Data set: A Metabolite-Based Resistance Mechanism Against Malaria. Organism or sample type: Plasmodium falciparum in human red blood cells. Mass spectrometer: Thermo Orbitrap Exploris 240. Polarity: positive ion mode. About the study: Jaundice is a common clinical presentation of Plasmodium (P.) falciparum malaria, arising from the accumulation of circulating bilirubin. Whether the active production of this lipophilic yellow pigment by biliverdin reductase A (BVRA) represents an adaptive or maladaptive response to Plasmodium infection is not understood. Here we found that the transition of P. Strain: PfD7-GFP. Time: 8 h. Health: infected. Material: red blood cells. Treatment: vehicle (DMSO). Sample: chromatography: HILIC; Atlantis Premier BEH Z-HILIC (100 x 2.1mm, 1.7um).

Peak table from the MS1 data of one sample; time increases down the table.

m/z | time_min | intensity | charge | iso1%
166.0860 | 7.18 | 9.9e4 | - | -
72.0806 | 7.19 | 3.0e5 | - | -
146.1650 | 7.19 | 2.9e5 | - | -
113.1072 | 7.22 | 3.9e5 | - | -
303.8833 | 7.22 | 8.5e4 | - | -
241.1607 | 7.24 | 1.2e5 | - | -
190.1435 | 7.26 | 7.4e4 | - | -
72.0806 | 7.27 | 2.9e5 | - | -
88.0755 | 7.27 | 2.7e5 | - | -
284.2064 | 7.27 | 1.0e5 | - | -
113.1071 | 7.29 | 3.7e5 | - | -
494.8110 | 7.29 | 2.7e5 | - | -
84.9110 | 7.29 | 1.7e5 | - | -
375.3212 | 7.29 | 1.1e5 | 1 | 21
393.3384 | 7.29 | 9.1e4 | - | -
194.1173 | 7.30 | 5.2e5 | - | -
130.1588 | 7.30 | 3.9e5 | - | -
115.1228 | 7.30 | 3.2e5 | - | -
184.9852 | 7.30 | 2.6e5 | - | -
86.9084 | 7.30 | 1.9e5 | - | -
76.0391 | 7.30 | 1.3e5 | - | -
217.1043 | 7.30 | 9.7e4 | - | -
117.1384 | 7.30 | 9.2e4 | - | -
241.1476 | 7.30 | 8.2e4 | - | -
205.0680 | 7.30 | 7.6e4 | - | -
163.1094 | 7.30 | 7.1e4 | - | -
123.0551 | 7.32 | 2.3e5 | 1 | 8
184.0941 | 7.32 | 2.2e5 | 1 | 11
100.1119 | 7.32 | 1.4e5 | - | -
200.0681 | 7.32 | 1.2e5 | - | -
240.1803 | 7.32 | 1.2e5 | - | -
143.1541 | 7.32 | 9.7e4 | - | -
162.1170 | 7.35 | 1.1e5 | - | -
219.0973 | 7.36 | 2.5e5 | 1 | 8
184.1805 | 7.36 | 1.7e5 | - | -
210.1962 | 7.36 | 6.9e4 | - | -
215.1388 | 7.38 | 3.9e5 | 1 | 9
184.9853 | 7.38 | 2.4e5 | 1 | 7
195.1226 | 7.39 | 3.1e5 | - | -
114.0912 | 7.39 | 1.2e5 | - | -
494.8108 | 7.41 | 2.3e5 | - | -
182.0806 | 7.41 | 1.4e5 | - | -
182.1649 | 7.41 | 1.3e5 | - | -
157.1334 | 7.41 | 7.6e4 | - | -
139.1228 | 7.43 | 3.1e5 | 1 | 10
305.1478 | 7.43 | 2.6e5 | - | -
229.1456 | 7.43 | 1.1e5 | - | -
307.1434 | 7.43 | 8.8e4 | - | -
415.2182 | 7.43 | 8.3e4 | - | -
144.1381 | 7.43 | 7.5e4 | - | -
69.0446 | 7.43 | 7.1e4 | - | -
132.1017 | 7.44 | 5.0e5 | - | -
113.1071 | 7.44 | 4.3e5 | 1 | 8
130.1588 | 7.44 | 3.2e5 | - | -
122.9238 | 7.44 | 1.6e5 | - | -
251.1363 | 7.44 | 6.9e4 | - | -
230.1515 | 7.46 | 2.0e5 | - | -
102.1275 | 7.46 | 1.7e5 | - | -
246.0161 | 7.46 | 6.9e4 | - | -
103.0388 | 7.47 | 3.5e5 | - | -
79.9895 | 7.47 | 3.5e5 | - | -
75.0996 | 7.47 | 3.2e5 | - | -
115.1228 | 7.47 | 2.4e5 | - | -
494.8107 | 7.47 | 2.2e5 | - | -
90.0547 | 7.47 | 2.0e5 | - | -
368.2192 | 7.47 | 1.8e5 | 1 | 21
189.0521 | 7.47 | 1.4e5 | - | -
102.0911 | 7.47 | 9.6e4 | - | -
140.9946 | 7.47 | 7.8e4 | - | -
277.1043 | 7.49 | 5.2e5 | 1 | 12
233.0782 | 7.49 | 4.3e5 | 1 | 11
202.1434 | 7.49 | 2.3e5 | 1 | 13
190.1435 | 7.49 | 1.8e5 | - | -
156.0419 | 7.49 | 1.2e5 | - | -
315.1564 | 7.49 | 8.5e4 | - | -
357.2396 | 7.49 | 7.9e4 | - | -
289.1406 | 7.49 | 7.8e4 | - | -
365.1565 | 7.49 | 7.7e4 | 1 | 17
188.1010 | 7.50 | 4.0e5 | - | -
165.0543 | 7.50 | 2.6e5 | 1 | 10
176.1278 | 7.50 | 1.5e5 | - | -
241.1479 | 7.50 | 9.6e4 | - | -
136.0754 | 7.52 | 8.4e4 | - | -
415.2814 | 7.52 | 7.8e4 | 1 | 29
264.0126 | 7.53 | 1.2e5 | - | -
347.1825 | 7.53 | 8.0e4 | - | -
81.9876 | 7.55 | 1.3e5 | - | -
341.9536 | 7.55 | 1.2e5 | - | -
60.3036 | 7.55 | 7.3e4 | - | -
459.3074 | 7.55 | 6.9e4 | - | -
530.2810 | 7.56 | 3.8e5 | 1 | 31
222.9402 | 7.58 | 3.9e5 | - | -
260.8960 | 7.58 | 2.5e5 | - | -
207.8888 | 7.58 | 2.4e5 | - | -
568.2367 | 7.58 | 2.1e5 | 1 | 25
344.8572 | 7.58 | 1.4e5 | - | -
397.8131 | 7.58 | 1.1e5 | - | -
428.8184 | 7.58 | 8.4e4 | - | -
300.0838 | 7.61 | 2.2e5 | - | -
338.0396 | 7.61 | 1.4e5 | - | -
425.9148 | 7.63 | 1.6e5 | 1 | 12
292.8328 | 7.63 | 8.1e4 | - | -
122.9218 | 7.64 | 3.5e5 | - | -
230.0785 | 7.64 | 3.1e5 | 1 | 9
290.8381 | 7.64 | 3.1e5 | - | -
358.8341 | 7.64 | 1.9e5 | - | -
190.9116 | 7.64 | 1.2e5 | - | -
259.9907 | 7.64 | 1.0e5 | - | -
509.8760 | 7.64 | 9.4e4 | - | -
444.7933 | 7.64 | 7.9e4 | - | -
448.7403 | 7.64 | 6.9e4 | - | -
280.8180 | 7.66 | 2.0e5 | - | -
182.0575 | 7.66 | 1.1e5 | - | -
144.1016 | 7.66 | 1.1e5 | - | -
547.7297 | 7.66 | 8.3e4 | - | -
753.6323 | 7.66 | 7.2e4 | 1 | 63
274.8729 | 7.67 | 5.0e5 | - | -
261.1441 | 7.67 | 4.4e5 | - | -
86.0598 | 7.67 | 4.0e5 | - | -
290.8550 | 7.67 | 3.1e5 | - | -
299.0999 | 7.67 | 2.2e5 | - | -
206.8917 | 7.67 | 1.7e5 | - | -
206.8929 | 7.67 | 1.3e5 | - | -
839.5916 | 7.67 | 8.0e4 | 1 | 40
114.8925 | 7.67 | 7.6e4 | - | -
458.9727 | 7.67 | 6.7e4 | - | -
878.5745 | 7.69 | 5.4e5 | 1 | 35
87.0438 | 7.69 | 4.6e5 | - | -
337.0556 | 7.69 | 1.9e5 | - | -
177.1311 | 7.69 | 1.7e5 | - | -
526.7563 | 7.69 | 1.6e5 | - | -
166.9504 | 7.69 | 1.4e5 | - | -
740.3474 | 7.69 | 1.3e5 | 1 | 68
276.8709 | 7.69 | 1.3e5 | - | -
375.0114 | 7.69 | 1.2e5 | - | -
481.7743 | 7.69 | 7.8e4 | - | -
532.7014 | 7.69 | 7.4e4 | - | -
714.6487 | 7.70 | 4.8e5 | 1 | 10
378.8040 | 7.70 | 3.9e5 | - | -
60.3037 | 7.70 | 3.7e5 | - | -
798.6102 | 7.70 | 3.0e5 | 1 | 12
112.8955 | 7.70 | 2.4e5 | - | -
126.9205 | 7.70 | 2.1e5 | - | -
442.7952 | 7.70 | 2.1e5 | - | -
214.0835 | 7.70 | 1.8e5 | - | -
548.7239 | 7.70 | 1.4e5 | - | -
60.5257 | 7.70 | 1.4e5 | - | -
882.5714 | 7.70 | 1.4e5 | 1 | 16
292.8342 | 7.70 | 1.3e5 | - | -
69.6328 | 7.70 | 1.2e5 | - | -
836.5942 | 7.70 | 1.2e5 | - | -
72.7121 | 7.70 | 1.2e5 | - | -
610.7176 | 7.70 | 1.1e5 | - | -
270.8547 | 7.70 | 7.1e4 | - | -
210.8817 | 7.72 | 3.8e5 | - | -
122.9273 | 7.72 | 2.6e5 | - | -
837.5933 | 7.72 | 1.7e5 | 1 | 74
122.9285 | 7.72 | 1.1e5 | - | -
282.8154 | 7.72 | 1.1e5 | - | -
881.5739 | 7.72 | 1.0e5 | - | -
360.8320 | 7.72 | 6.8e4 | - | -
206.8804 | 7.75 | 8.7e4 | - | -
694.6789 | 7.80 | 7.7e4 | - | -
116.0704 | 7.81 | 3.7e5 | - | -
321.1305 | 7.81 | 1.5e5 | 1 | 12
132.1017 | 7.83 | 5.8e5 | - | -
233.0782 | 7.83 | 4.4e5 | - | -
204.2261 | 7.83 | 3.3e5 | 1 | 5
315.1564 | 7.83 | 7.7e4 | - | -
200.0680 | 7.84 | 3.0e5 | 1 | 9
156.0419 | 7.86 | 1.4e5 | - | -
202.1435 | 7.86 | 7.0e4 | - | -
368.2192 | 7.87 | 2.2e5 | - | -
256.0812 | 7.87 | 9.7e4 | - | -
182.0575 | 7.89 | 2.1e5 | 1 | 8
426.8215 | 7.90 | 6.9e4 | - | -
195.1226 | 7.92 | 1.9e5 | - | -
194.1172 | 7.93 | 5.8e5 | - | -
210.0888 | 7.93 | 7.0e4 | - | -
189.0521 | 7.95 | 1.8e5 | - | -
266.1514 | 7.95 | 8.7e4 | - | -
114.0660 | 7.97 | 2.4e5 | - | -
616.1756 | 7.97 | 1.2e5 | - | -
230.0786 | 7.98 | 2.1e5 | 1 | 9
166.0860 | 8.00 | 1.1e5 | - | -
494.8106 | 8.01 | 1.2e5 | - | -
264.8441 | 8.03 | 8.3e4 | - | -
258.8990 | 8.04 | 8.5e4 | - | -
130.1588 | 8.07 | 3.7e5 | - | -
242.1577 | 8.09 | 1.3e5 | - | -
112.0948 | 8.09 | 1.0e5 | - | -
293.0629 | 8.09 | 7.1e4 | - | -
494.8108 | 8.12 | 1.3e5 | - | -
231.1700 | 8.12 | 7.7e4 | - | -
210.1962 | 8.12 | 7.2e4 | - | -
256.1752 | 8.14 | 1.0e5 | - | -
116.1068 | 8.14 | 7.3e4 | - | -
117.1384 | 8.15 | 1.0e5 | - | -
69.0446 | 8.15 | 6.9e4 | - | -
263.0823 | 8.17 | 1.3e5 | - | -
185.9831 | 8.18 | 2.8e5 | - | -
100.1119 | 8.18 | 1.6e5 | - | -
186.9807 | 8.18 | 1.1e5 | - | -
184.9853 | 8.21 | 2.6e5 | - | -
103.1228 | 8.21 | 7.5e4 | - | -
144.1381 | 8.21 | 7.4e4 | - | -
300.2013 | 8.23 | 1.0e5 | 1 | 15
83.0602 | 8.24 | 1.9e5 | - | -
494.8109 | 8.24 | 1.2e5 | - | -
194.1173 | 8.26 | 5.6e5 | - | -
113.1071 | 8.26 | 4.5e5 | - | -
115.1228 | 8.26 | 4.0e5 | - | -
72.0807 | 8.26 | 3.1e5 | 1 | 6
184.1805 | 8.26 | 2.2e5 | - | -
182.1649 | 8.26 | 1.7e5 | 1 | 13
143.1541 | 8.26 | 1.1e5 | - | -
240.1803 | 8.26 | 8.4e4 | - | -
374.3009 | 8.26 | 8.3e4 | - | -
156.1493 | 8.26 | 8.2e4 | - | -
97.0758 | 8.26 | 7.8e4 | - | -
284.2064 | 8.26 | 7.2e4 | - | -
139.1228 | 8.28 | 3.1e5 | - | -
239.1486 | 8.28 | 2.8e5 | - | -
440.2497 | 8.28 | 2.7e5 | - | -
88.0755 | 8.28 | 2.5e5 | - | -
195.1226 | 8.28 | 2.5e5 | - | -
375.3212 | 8.28 | 2.3e5 | - | -
112.8955 | 8.28 | 1.7e5 | - | -
310.1394 | 8.28 | 1.7e5 | 1 | 14
114.0911 | 8.28 | 1.6e5 | - | -
90.0911 | 8.28 | 1.2e5 | - | -
96.9216 | 8.28 | 1.1e5 | - | -
168.0686 | 8.28 | 1.1e5 | - | -
157.1333 | 8.28 | 9.9e4 | - | -
172.1330 | 8.28 | 9.6e4 | - | -
217.1043 | 8.28 | 9.3e4 | - | -
228.1955 | 8.28 | 8.8e4 | 1 | 17
188.1278 | 8.28 | 7.4e4 | - | -
160.0966 | 8.29 | 1.5e5 | - | -
262.1282 | 8.29 | 1.3e5 | - | -
733.9952 | 8.29 | 1.3e5 | - | -
731.9981 | 8.29 | 9.3e4 | - | -
735.9923 | 8.29 | 8.9e4 | - | -
170.1173 | 8.29 | 8.5e4 | - | -
273.1384 | 8.29 | 7.6e4 | - | -
709.0718 | 8.34 | 5.7e5 | 1 | 8
717.0599 | 8.34 | 5.5e5 | 1 | 6
285.0466 | 8.34 | 2.7e5 | - | -
338.0498 | 8.34 | 1.9e5 | - | -
287.0437 | 8.34 | 1.8e5 | - | -
283.0496 | 8.34 | 1.6e5 | - | -
340.0468 | 8.34 | 1.6e5 | - | -
177.0432 | 8.34 | 1.5e5 | - | -
179.0403 | 8.34 | 1.4e5 | - | -
707.0747 | 8.34 | 1.3e5 | - | -
336.0528 | 8.34 | 9.5e4 | - | -
552.0594 | 8.34 | 7.7e4 | - | -
553.0579 | 8.34 | 7.3e4 | - | -
721.0540 | 8.34 | 7.0e4 | - | -
64.0157 | 8.37 | 4.6e5 | - | -
82.9447 | 8.38 | 3.3e5 | - | -
718.0212 | 8.38 | 1.8e5 | - | -
716.0243 | 8.38 | 1.4e5 | - | -
720.0183 | 8.38 | 1.3e5 | - | -
290.0021 | 8.38 | 8.9e4 | - | -
714.0275 | 8.38 | 8.1e4 | - | -
722.0154 | 8.38 | 7.4e4 | - | -
90.9763 | 8.40 | 4.1e5 | - | -
138.9062 | 8.41 | 3.8e5 | - | -
256.8204 | 8.41 | 3.6e5 | - | -
96.9216 | 8.41 | 9.6e4 | - | -
430.6960 | 8.43 | 5.8e5 | - | -
312.7819 | 8.43 | 5.7e5 | - | -
322.8106 | 8.43 | 5.4e5 | - | -
432.6931 | 8.43 | 5.2e5 | - | -
148.9350 | 8.43 | 4.0e5 | - | -
200.8589 | 8.43 | 3.5e5 | - | -
326.8047 | 8.43 | 3.1e5 | - | -
382.7663 | 8.43 | 2.9e5 | - | -
490.6516 | 8.43 | 2.9e5 | - | -
140.9033 | 8.43 | 2.8e5 | - | -
254.8234 | 8.43 | 2.8e5 | - | -
434.6902 | 8.43 | 2.6e5 | - | -
428.6989 | 8.43 | 2.3e5 | - | -
372.7375 | 8.43 | 2.2e5 | - | -
318.7730 | 8.43 | 2.0e5 | - | -
492.6486 | 8.43 | 1.9e5 | - | -
374.7345 | 8.43 | 1.9e5 | - | -
258.8174 | 8.43 | 1.5e5 | - | -
87.0439 | 8.43 | 1.2e5 | - | -
86.0599 | 8.43 | 1.1e5 | - | -
370.7404 | 8.43 | 1.0e5 | - | -
436.6872 | 8.43 | 8.3e4 | - | -
392.7951 | 8.45 | 5.7e5 | - | -
460.7824 | 8.45 | 4.9e5 | - | -
390.7980 | 8.45 | 4.4e5 | - | -
528.7697 | 8.45 | 3.5e5 | - | -
458.7853 | 8.45 | 3.4e5 | - | -
450.7535 | 8.45 | 3.2e5 | - | -
526.7727 | 8.45 | 3.0e5 | - | -
404.8209 | 8.45 | 2.8e5 | - | -
264.8521 | 8.45 | 2.5e5 | - | -
394.7921 | 8.45 | 2.5e5 | - | -
266.8492 | 8.45 | 2.4e5 | - | -
452.7506 | 8.45 | 2.2e5 | - | -
336.8336 | 8.45 | 2.1e5 | - | -
210.8877 | 8.45 | 2.1e5 | - | -
530.7665 | 8.45 | 2.0e5 | - | -
121.9742 | 8.45 | 1.3e5 | - | -
399.3075 | 8.45 | 8.2e4 | - | -
82.0262 | 8.45 | 7.0e4 | - | -
470.8111 | 8.46 | 6.0e5 | - | -
468.8141 | 8.46 | 5.6e5 | - | -
276.8780 | 8.46 | 5.5e5 | - | -
536.8013 | 8.46 | 4.7e5 | - | -
538.7985 | 8.46 | 4.5e5 | - | -
604.7885 | 8.46 | 3.4e5 | - | -
606.7856 | 8.46 | 3.4e5 | - | -
105.0421 | 8.46 | 3.2e5 | - | -
674.7729 | 8.46 | 2.8e5 | - | -
596.7567 | 8.46 | 2.4e5 | - | -
672.7762 | 8.46 | 2.2e5 | - | -
414.8498 | 8.46 | 2.0e5 | - | -
150.9321 | 8.46 | 2.0e5 | - | -
346.8624 | 8.46 | 1.9e5 | - | -
664.7441 | 8.46 | 1.8e5 | - | -
472.8080 | 8.46 | 1.8e5 | - | -
732.7318 | 8.46 | 1.6e5 | - | -
540.7955 | 8.46 | 1.3e5 | - | -
662.7474 | 8.46 | 1.3e5 | - | -
278.8751 | 8.46 | 9.5e4 | - | -
682.8048 | 8.48 | 4.8e5 | 1 | 11
750.7919 | 8.48 | 3.0e5 | - | -
818.7797 | 8.48 | 2.2e5 | 1 | 15
226.9412 | 8.48 | 2.0e5 | - | -
752.7891 | 8.48 | 1.9e5 | - | -
742.7603 | 8.48 | 1.6e5 | - | -
740.7633 | 8.48 | 1.6e5 | - | -
482.8367 | 8.48 | 1.5e5 | - | -
808.7503 | 8.48 | 1.2e5 | - | -
810.7473 | 8.48 | 1.1e5 | - | -
550.8240 | 8.48 | 9.0e4 | - | -
618.8115 | 8.48 | 8.6e4 | - | -
195.1225 | 8.48 | 8.5e4 | - | -
65.0127 | 8.48 | 7.7e4 | - | -
166.0859 | 8.48 | 7.2e4 | - | -
760.8209 | 8.49 | 5.7e5 | - | -
828.8080 | 8.49 | 3.3e5 | 1 | 33
896.7951 | 8.49 | 1.7e5 | - | -
270.9775 | 8.49 | 9.7e4 | - | -
886.7664 | 8.49 | 8.5e4 | - | -
838.8368 | 8.51 | 4.4e5 | 1 | 11
132.0030 | 8.51 | 2.1e5 | - | -
762.8180 | 8.51 | 2.0e5 | - | -
135.0027 | 8.51 | 1.4e5 | - | -
867.8157 | 8.51 | 1.4e5 | - | -
62.9879 | 8.51 | 9.1e4 | - | -
833.8221 | 8.51 | 9.0e4 | - | -
310.9125 | 8.51 | 6.9e4 | - | -
132.1017 | 8.52 | 3.6e5 | - | -
242.9251 | 8.52 | 3.0e5 | - | -
305.1566 | 8.52 | 2.0e5 | 1 | 19
331.2087 | 8.52 | 8.8e4 | - | -
446.8870 | 8.52 | 8.4e4 | - | -
443.3337 | 8.52 | 7.9e4 | - | -
385.2918 | 8.52 | 7.7e4 | - | -
429.3179 | 8.52 | 6.7e4 | - | -
349.1829 | 8.54 | 7.8e4 | - | -
261.1305 | 8.55 | 4.5e5 | 1 | 14
173.0782 | 8.55 | 2.8e5 | - | -
320.1325 | 8.55 | 2.3e5 | 1 | 14
146.1650 | 8.58 | 4.5e5 | 1 | 8
144.1017 | 8.58 | 3.8e5 | 1 | 8
182.0897 | 8.58 | 7.5e4 | - | -
341.2658 | 8.58 | 7.3e4 | - | -
217.1043 | 8.60 | 4.6e5 | 1 | 11
250.0409 | 8.60 | 2.0e5 | 1 | 10
349.8914 | 8.60 | 1.2e5 | - | -
215.1250 | 8.60 | 1.1e5 | - | -
378.8998 | 8.60 | 9.4e4 | - | -
273.1670 | 8.60 | 9.0e4 | 1 | 20
299.1824 | 8.60 | 8.6e4 | - | -
417.8788 | 8.60 | 8.6e4 | - | -
144.0653 | 8.61 | 7.8e4 | - | -
194.1173 | 8.63 | 4.7e5 | - | -
103.1228 | 8.63 | 7.8e4 | - | -
241.1544 | 8.65 | 1.4e5 | 1 | 15
117.1384 | 8.66 | 1.0e5 | - | -
494.8104 | 8.66 | 9.6e4 | - | -
130.1589 | 8.68 | 3.6e5 | - | -
90.0911 | 8.68 | 1.1e5 | - | -
231.1700 | 8.68 | 7.2e4 | - | -
305.1477 | 8.69 | 3.6e5 | 1 | 14
112.0948 | 8.69 | 1.1e5 | - | -
102.1275 | 8.72 | 1.9e5 | - | -
283.1260 | 8.72 | 1.1e5 | - | -
232.8963 | 8.74 | 9.3e4 | - | -
88.0755 | 8.75 | 2.5e5 | - | -
184.9852 | 8.75 | 2.4e5 | - | -
69.0446 | 8.75 | 7.2e4 | - | -
